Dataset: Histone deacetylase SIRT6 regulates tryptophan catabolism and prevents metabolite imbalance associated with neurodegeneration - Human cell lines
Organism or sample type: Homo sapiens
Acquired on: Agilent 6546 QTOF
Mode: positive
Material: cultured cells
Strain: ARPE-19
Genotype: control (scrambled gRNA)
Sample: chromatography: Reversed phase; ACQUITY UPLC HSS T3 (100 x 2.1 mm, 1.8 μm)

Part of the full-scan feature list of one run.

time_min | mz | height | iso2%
1.27 | 79.991 | 2.8e4 | -
1.27 | 95.545 | 2.6e4 | -
1.27 | 281.978 | 2.5e4 | -
1.27 | 68.016 | 2.5e4 | -
1.27 | 269.948 | 2.5e4 | -
1.27 | 410.922 | 2.5e4 | -
1.27 | 383.929 | 2.4e4 | -
1.27 | 183.963 | 2.3e4 | -
1.27 | 242.999 | 2.3e4 | -
1.27 | 384.926 | 2.3e4 | -
1.27 | 184.960 | 2.2e4 | -
1.27 | 281.479 | 2.2e4 | -
1.27 | 243.997 | 2.1e4 | -
1.27 | 296.942 | 2.0e4 | -
1.27 | 171.005 | 2.0e4 | -
1.27 | 200.973 | 1.8e4 | -
1.27 | 496.907 | 1.8e4 | -
1.27 | 279.910 | 1.7e4 | -
1.27 | 132.022 | 1.7e4 | -
1.29 | 84.959 | 1.4e5 | -
1.29 | 82.022 | 1.0e5 | -
1.29 | 200.076 | 5.3e4 | -
1.29 | 399.144 | 5.1e4 | -
1.29 | 149.597 | 5.0e4 | -
1.29 | 298.096 | 4.6e4 | -
1.29 | 117.594 | 3.7e4 | -
1.29 | 132.076 | 3.7e4 | -
1.29 | 94.591 | 3.1e4 | -
1.29 | 89.107 | 3.1e4 | -
1.29 | 234.181 | 2.5e4 | -
1.29 | 84.081 | 2.4e4 | -
1.29 | 138.107 | 2.1e4 | -
1.29 | 91.014 | 2.0e4 | -
1.29 | 244.946 | 2.0e4 | -
1.29 | 61.509 | 2.0e4 | -
1.31 | 198.087 | 1.3e5 | -
1.31 | 145.558 | 1.1e5 | -
1.31 | 109.578 | 9.0e4 | -
1.31 | 121.068 | 8.7e4 | -
1.31 | 161.128 | 8.5e4 | -
1.31 | 123.594 | 4.9e4 | -
1.31 | 130.086 | 4.4e4 | -
1.31 | 241.129 | 3.4e4 | -
1.31 | 311.972 | 3.2e4 | -
1.31 | 280.992 | 2.8e4 | -
1.31 | 218.149 | 2.8e4 | -
1.31 | 246.181 | 2.2e4 | -
1.31 | 351.205 | 1.9e4 | -
1.33 | 133.097 | 6.6e4 | -
1.33 | 325.160 | 6.1e4 | -
1.33 | 295.088 | 3.5e4 | -
1.33 | 160.180 | 2.8e4 | -
1.33 | 159.149 | 2.7e4 | -
1.35 | 105.042 | 1.3e5 | -
1.35 | 140.068 | 1.1e5 | -
1.35 | 386.924 | 9.5e4 | -
1.35 | 249.095 | 8.4e4 | -
1.35 | 308.217 | 5.7e4 | -
1.35 | 169.094 | 5.4e4 | -
1.35 | 152.947 | 5.2e4 | -
1.35 | 220.933 | 4.7e4 | -
1.35 | 65.013 | 4.7e4 | -
1.35 | 288.920 | 4.4e4 | -
1.35 | 136.969 | 3.4e4 | -
1.35 | 111.089 | 2.3e4 | -
1.35 | 524.898 | 1.9e4 | -
1.35 | 365.275 | 1.8e4 | -
1.35 | 377.275 | 1.7e4 | -
1.37 | 218.186 | 1.4e5 | -
1.37 | 408.918 | 1.3e5 | -
1.37 | 430.913 | 1.2e5 | -
1.37 | 600.282 | 8.0e4 | -
1.37 | 498.901 | 7.7e4 | -
1.37 | 384.966 | 7.2e4 | -
1.37 | 566.888 | 6.8e4 | -
1.37 | 132.003 | 6.4e4 | -
1.37 | 634.875 | 6.1e4 | -
1.37 | 298.187 | 5.9e4 | -
1.37 | 702.862 | 5.0e4 | -
1.37 | 156.042 | 4.6e4 | -
1.37 | 263.146 | 4.3e4 | -
1.37 | 542.910 | 3.8e4 | -
1.37 | 770.849 | 3.5e4 | -
1.37 | 790.846 | 3.4e4 | -
1.37 | 279.229 | 3.1e4 | -
1.37 | 858.833 | 3.1e4 | -
1.37 | 722.857 | 2.6e4 | -
1.37 | 838.837 | 2.6e4 | -
1.37 | 926.820 | 2.6e4 | -
1.37 | 189.159 | 2.5e4 | -
1.37 | 582.271 | 2.3e4 | -
1.37 | 168.147 | 2.1e4 | -
1.37 | 407.051 | 2.1e4 | -
1.37 | 654.869 | 2.0e4 | -
1.37 | 994.807 | 1.9e4 | -
1.37 | 307.260 | 1.8e4 | -
1.37 | 906.824 | 1.8e4 | -
1.39 | 406.948 | 1.4e5 | -
1.39 | 474.935 | 1.2e5 | -
1.39 | 496.917 | 1.1e5 | -
1.39 | 564.904 | 9.1e4 | -
1.39 | 632.890 | 7.6e4 | -
1.39 | 700.877 | 5.3e4 | -
1.39 | 685.898 | 4.6e4 | -
1.39 | 662.871 | 3.7e4 | -
1.39 | 572.903 | 3.7e4 | -
1.39 | 550.911 | 3.4e4 | -
1.39 | 618.895 | 3.4e4 | -
1.39 | 708.864 | 2.7e4 | -
1.39 | 640.879 | 2.4e4 | -
1.39 | 866.821 | 2.0e4 | -
1.39 | 422.922 | 1.9e4 | -
1.41 | 232.907 | 1.2e5 | -
1.41 | 106.950 | 8.8e4 | -
1.41 | 300.895 | 8.5e4 | -
1.41 | 197.101 | 6.7e4 | -
1.41 | 753.885 | 3.2e4 | -
1.43 | 242.925 | 1.4e5 | -
1.43 | 260.026 | 8.2e4 | -
1.43 | 271.077 | 7.0e4 | -
1.43 | 191.076 | 5.9e4 | -
1.43 | 174.938 | 5.3e4 | -
1.43 | 219.082 | 5.1e4 | -
1.43 | 339.064 | 4.2e4 | -
1.43 | 310.912 | 4.2e4 | -
1.43 | 378.899 | 3.6e4 | -
1.43 | 238.045 | 2.9e4 | -
1.43 | 124.037 | 2.3e4 | -
1.43 | 259.064 | 2.2e4 | -
1.43 | 446.887 | 2.1e4 | -
1.43 | 327.051 | 1.9e4 | -
1.46 | 261.087 | 1.4e5 | 6
1.46 | 148.935 | 1.2e5 | -
1.46 | 219.026 | 1.1e5 | 9
1.46 | 222.029 | 8.2e4 | -
1.46 | 184.073 | 7.6e4 | -
1.46 | 285.995 | 7.5e4 | -
1.46 | 104.107 | 6.4e4 | -
1.46 | 338.050 | 3.9e4 | -
1.46 | 299.043 | 3.5e4 | -
1.46 | 258.110 | 3.4e4 | -
1.46 | 287.992 | 2.3e4 | -
1.46 | 169.986 | 2.3e4 | -
1.48 | 82.945 | 1.1e5 | -
1.48 | 264.013 | 1.0e5 | -
1.48 | 266.010 | 3.5e4 | -
1.48 | 324.807 | 2.9e4 | -
1.48 | 322.810 | 2.3e4 | -
1.48 | 382.766 | 2.0e4 | -
1.48 | 440.724 | 1.7e4 | -
1.58 | 203.223 | 7.9e4 | -
1.58 | 146.165 | 2.1e4 | -
1.60 | 215.222 | 9.9e4 | -
1.60 | 184.094 | 9.2e4 | -
1.60 | 206.893 | 7.4e4 | -
1.60 | 216.922 | 4.6e4 | -
1.60 | 208.890 | 4.4e4 | -
1.60 | 264.852 | 3.6e4 | -
1.60 | 266.849 | 3.3e4 | -
1.60 | 148.935 | 3.0e4 | -
1.60 | 200.068 | 2.8e4 | -
1.60 | 324.807 | 2.7e4 | -
1.60 | 222.867 | 2.2e4 | -
1.60 | 382.766 | 2.1e4 | -
1.60 | 322.810 | 1.9e4 | -
1.60 | 218.919 | 1.8e4 | -
1.60 | 274.042 | 1.8e4 | -
1.62 | 283.069 | 9.3e4 | -
1.62 | 158.165 | 2.1e4 | -
1.62 | 458.942 | 1.9e4 | -
1.62 | 341.028 | 1.9e4 | -
1.64 | 264.013 | 8.7e4 | -
1.64 | 221.042 | 6.9e4 | -
1.64 | 399.143 | 6.5e4 | -
1.64 | 383.115 | 4.1e4 | -
1.64 | 221.186 | 3.7e4 | -
1.64 | 285.995 | 3.2e4 | -
1.64 | 124.037 | 3.0e4 | -
1.64 | 266.010 | 2.8e4 | -
1.64 | 299.043 | 2.7e4 | -
1.64 | 191.040 | 2.4e4 | -
1.64 | 434.690 | 2.4e4 | -
1.64 | 398.986 | 2.4e4 | -
1.64 | 798.415 | 2.3e4 | -
1.64 | 504.628 | 2.3e4 | -
1.64 | 338.050 | 2.3e4 | -
1.64 | 227.944 | 2.2e4 | -
1.64 | 329.923 | 2.1e4 | -
1.64 | 285.902 | 2.1e4 | -
1.64 | 377.004 | 2.1e4 | -
1.64 | 379.930 | 2.0e4 | -
1.64 | 263.026 | 2.0e4 | -
1.64 | 318.773 | 2.0e4 | -
1.64 | 796.417 | 1.9e4 | -
1.64 | 564.583 | 1.9e4 | -
1.64 | 444.672 | 1.9e4 | -
1.64 | 800.411 | 1.8e4 | -
1.64 | 494.842 | 1.8e4 | -
1.64 | 508.622 | 1.7e4 | -
1.64 | 401.912 | 1.7e4 | -
